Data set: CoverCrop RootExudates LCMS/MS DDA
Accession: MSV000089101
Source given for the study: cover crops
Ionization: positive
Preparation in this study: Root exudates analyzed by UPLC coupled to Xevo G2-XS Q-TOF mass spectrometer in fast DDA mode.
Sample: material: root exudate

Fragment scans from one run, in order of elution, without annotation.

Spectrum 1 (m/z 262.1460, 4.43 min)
moz = 132.081 | int = 100.00; moz = 189.158 | int = 49.06; moz = 189.148 | int = 44.94; moz = 188.144 | int = 33.72; moz = 205.110 | int = 19.91; moz = 112.118 | int = 18.77; moz = 190.152 | int = 18.11; moz = 144.079 | int = 11.75; moz = 120.082 | int = 10.44; moz = 146.102 | int = 9.95; moz = 133.091 | int = 9.79; moz = 202.163 | int = 8.81; moz = 200.143 | int = 8.16; moz = 135.080 | int = 6.85; moz = 146.087 | int = 6.85; moz = 188.155 | int = 6.69; moz = 100.112 | int = 6.20; moz = 216.178 | int = 6.04

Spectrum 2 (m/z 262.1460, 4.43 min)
moz = 132.081 | int = 100.00; moz = 189.147 | int = 52.37; moz = 188.144 | int = 49.57; moz = 189.159 | int = 41.44; moz = 190.160 | int = 14.80; moz = 244.168 | int = 13.62; moz = 185.970 | int = 13.46; moz = 220.129 | int = 9.73; moz = 202.165 | int = 9.40; moz = 190.149 | int = 9.36; moz = 201.157 | int = 8.11; moz = 145.031 | int = 7.94; moz = 77.038 | int = 7.30; moz = 205.107 | int = 7.13; moz = 190.172 | int = 6.65; moz = 105.033 | int = 6.16; moz = 139.013 | int = 6.16; moz = 104.054 | int = 5.35

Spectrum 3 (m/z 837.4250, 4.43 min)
moz = 505.357 | int = 100.00; moz = 509.123 | int = 90.03; moz = 576.041 | int = 83.37; moz = 527.176 | int = 76.70; moz = 824.446 | int = 71.68; moz = 820.127 | int = 66.67; moz = 650.224 | int = 63.33; moz = 348.112 | int = 60.00; moz = 629.198 | int = 55.02; moz = 651.654 | int = 53.33; moz = 177.064 | int = 50.00; moz = 438.303 | int = 50.00; moz = 609.732 | int = 50.00; moz = 804.095 | int = 50.00; moz = 812.005 | int = 48.35; moz = 430.142 | int = 46.67; moz = 210.121 | int = 45.02; moz = 785.595 | int = 45.02

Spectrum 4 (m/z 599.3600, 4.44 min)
moz = 311.186 | int = 100.00; moz = 312.187 | int = 19.73; moz = 423.233 | int = 11.72; moz = 113.033 | int = 8.14; moz = 301.080 | int = 7.14; moz = 423.245 | int = 5.69; moz = 379.096 | int = 5.55; moz = 312.172 | int = 4.62; moz = 483.234 | int = 4.56; moz = 538.244 | int = 4.46; moz = 113.046 | int = 4.16; moz = 321.190 | int = 4.06; moz = 487.345 | int = 4.06; moz = 205.162 | int = 3.90; moz = 284.103 | int = 3.77; moz = 340.128 | int = 3.77; moz = 433.311 | int = 3.77; moz = 280.167 | int = 3.67

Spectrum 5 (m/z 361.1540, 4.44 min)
moz = 303.181 | int = 100.00; moz = 245.135 | int = 8.56; moz = 175.155 | int = 6.03; moz = 280.176 | int = 5.21; moz = 304.179 | int = 5.11; moz = 226.098 | int = 4.47; moz = 163.076 | int = 4.32; moz = 273.132 | int = 3.95; moz = 218.081 | int = 3.87; moz = 321.015 | int = 3.65; moz = 114.094 | int = 3.58; moz = 262.154 | int = 3.55; moz = 120.104 | int = 3.50; moz = 161.017 | int = 3.35; moz = 218.973 | int = 2.98; moz = 273.149 | int = 2.61; moz = 325.212 | int = 2.53; moz = 190.044 | int = 2.46

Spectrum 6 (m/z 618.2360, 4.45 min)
moz = 556.247 | int = 100.00; moz = 601.156 | int = 54.35; moz = 556.268 | int = 46.80; moz = 600.233 | int = 44.26; moz = 196.142 | int = 40.35; moz = 326.130 | int = 39.22; moz = 112.115 | int = 33.84; moz = 267.126 | int = 31.38; moz = 237.148 | int = 29.69; moz = 297.116 | int = 29.51; moz = 113.120 | int = 28.57; moz = 369.106 | int = 27.46; moz = 578.205 | int = 27.46; moz = 601.369 | int = 26.33; moz = 601.266 | int = 25.21; moz = 494.135 | int = 25.09; moz = 178.124 | int = 23.53; moz = 207.181 | int = 21.85

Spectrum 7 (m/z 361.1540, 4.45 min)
moz = 303.179 | int = 100.00; moz = 304.176 | int = 6.32; moz = 237.103 | int = 5.48; moz = 114.058 | int = 4.90; moz = 245.142 | int = 4.71; moz = 267.072 | int = 4.26; moz = 304.192 | int = 4.13; moz = 330.042 | int = 3.67; moz = 301.140 | int = 3.48; moz = 215.112 | int = 3.42; moz = 343.163 | int = 3.22; moz = 280.155 | int = 3.09; moz = 301.172 | int = 3.03; moz = 279.187 | int = 2.97; moz = 235.151 | int = 2.84; moz = 187.083 | int = 2.77; moz = 303.148 | int = 2.58; moz = 121.028 | int = 2.51

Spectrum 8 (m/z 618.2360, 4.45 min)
moz = 600.243 | int = 100.00; moz = 201.057 | int = 60.59; moz = 556.249 | int = 60.05; moz = 600.262 | int = 57.92; moz = 451.326 | int = 46.45; moz = 557.272 | int = 45.71; moz = 556.272 | int = 43.35; moz = 590.261 | int = 36.22; moz = 451.340 | int = 33.25; moz = 178.120 | int = 32.07; moz = 369.093 | int = 32.07; moz = 237.125 | int = 31.47; moz = 183.125 | int = 29.69; moz = 472.280 | int = 29.69; moz = 196.133 | int = 29.27; moz = 325.104 | int = 26.14; moz = 379.203 | int = 24.56; moz = 297.115 | int = 24.34

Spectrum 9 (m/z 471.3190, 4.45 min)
moz = 393.324 | int = 100.00; moz = 435.212 | int = 78.48; moz = 189.168 | int = 74.66; moz = 435.196 | int = 70.89; moz = 453.330 | int = 68.32; moz = 225.164 | int = 65.81; moz = 299.213 | int = 65.81; moz = 246.056 | int = 62.04; moz = 240.128 | int = 56.96; moz = 109.104 | int = 56.80; moz = 135.123 | int = 54.42; moz = 157.102 | int = 50.63; moz = 431.209 | int = 50.63; moz = 430.216 | int = 49.37; moz = 335.060 | int = 45.58; moz = 413.303 | int = 43.04; moz = 107.086 | int = 41.75; moz = 112.115 | int = 41.75

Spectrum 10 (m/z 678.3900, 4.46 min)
moz = 578.390 | int = 100.00; moz = 634.407 | int = 15.46; moz = 634.437 | int = 9.65; moz = 661.315 | int = 8.78; moz = 478.358 | int = 8.66; moz = 214.154 | int = 7.95; moz = 579.417 | int = 7.83; moz = 411.102 | int = 6.41; moz = 606.425 | int = 6.41; moz = 554.312 | int = 6.17; moz = 579.394 | int = 5.19; moz = 517.100 | int = 5.10; moz = 548.607 | int = 5.10; moz = 324.143 | int = 4.98

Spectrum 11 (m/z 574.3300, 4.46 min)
moz = 557.261 | int = 100.00; moz = 494.739 | int = 54.04; moz = 251.138 | int = 43.89; moz = 245.136 | int = 41.19; moz = 558.132 | int = 40.52; moz = 327.043 | int = 37.82; moz = 241.119 | int = 32.43; moz = 389.110 | int = 32.43; moz = 528.157 | int = 31.07; moz = 528.129 | int = 29.04; moz = 546.383 | int = 27.69; moz = 517.323 | int = 26.35; moz = 313.081 | int = 25.00; moz = 430.156 | int = 22.96; moz = 495.797 | int = 22.30; moz = 97.031 | int = 21.61; moz = 556.330 | int = 21.61; moz = 161.056 | int = 20.94

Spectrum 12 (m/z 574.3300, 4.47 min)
moz = 330.083 | int = 100.00; moz = 252.133 | int = 74.63; moz = 266.070 | int = 71.45; moz = 565.878 | int = 69.87; moz = 229.158 | int = 66.70; moz = 474.021 | int = 61.94; moz = 557.158 | int = 59.74; moz = 539.140 | int = 55.59; moz = 539.210 | int = 55.59; moz = 234.118 | int = 52.42; moz = 273.187 | int = 52.42; moz = 414.078 | int = 52.42; moz = 488.830 | int = 52.42; moz = 112.112 | int = 50.84; moz = 367.213 | int = 50.84; moz = 412.721 | int = 47.62; moz = 557.087 | int = 47.62; moz = 385.212 | int = 44.47
